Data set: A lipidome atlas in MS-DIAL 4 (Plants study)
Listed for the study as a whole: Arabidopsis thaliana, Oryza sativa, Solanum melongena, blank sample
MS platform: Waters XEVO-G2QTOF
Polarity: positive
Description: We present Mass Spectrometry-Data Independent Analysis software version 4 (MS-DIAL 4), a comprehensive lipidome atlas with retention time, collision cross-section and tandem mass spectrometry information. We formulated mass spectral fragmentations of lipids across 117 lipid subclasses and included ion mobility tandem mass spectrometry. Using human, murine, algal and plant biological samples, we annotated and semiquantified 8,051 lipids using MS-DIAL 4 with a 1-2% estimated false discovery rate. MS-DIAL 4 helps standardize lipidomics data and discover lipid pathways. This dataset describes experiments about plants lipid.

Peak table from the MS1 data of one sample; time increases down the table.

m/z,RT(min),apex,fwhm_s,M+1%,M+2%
908.914,12.63,6.9e2,6,-,-
139.043,12.63,3.3e2,3,-,-
401.215,12.63,2.9e2,2,-,-
193.146,12.64,3.8e2,3,-,-
525.400,12.64,3.4e2,2,-,-
213.184,12.64,2.9e2,3,-,-
234.055,12.64,2.8e2,3,-,-
714.497,12.64,2.8e2,4,-,-
935.911,12.64,4.1e2,2,-,-
182.193,12.64,2.9e2,5,-,-
413.265,12.65,7.5e2,6,-,-
118.088,12.65,6.0e2,2,-,-
128.108,12.65,4.5e2,2,-,-
116.105,12.65,3.2e2,1,-,-
251.188,12.65,9.8e2,1,-,-
712.493,12.65,7.0e2,1,-,-
205.088,12.65,6.1e2,2,-,-
419.311,12.65,4.9e2,2,-,-
142.937,12.66,5.2e2,2,-,-
198.154,12.66,4.7e2,3,-,-
393.295,12.66,3.6e2,2,-,-
872.570,12.67,6.1e2,2,-,-
712.501,12.67,6.2e2,7,-,-
128.106,12.68,6.5e2,2,-,-
393.290,12.68,4.0e2,3,-,-
251.185,12.68,1.0e3,4,-,-
450.360,12.68,8.0e2,2,-,-
418.238,12.68,3.3e2,2,-,-
190.957,12.69,1.6e3,19,-,-
228.198,12.69,5.4e2,3,-,-
909.903,12.69,2.8e2,2,-,-
693.456,12.69,2.8e2,1,-,-
279.158,12.69,9.9e2,9,-,-
449.329,12.69,4.2e2,2,-,-
118.083,12.69,3.0e2,2,-,-
142.939,12.69,3.8e2,7,-,-
413.263,12.70,1.0e3,2,-,-
195.123,12.70,4.3e2,3,-,-
129.103,12.70,1.1e3,13,-,-
428.384,12.70,3.3e2,2,-,-
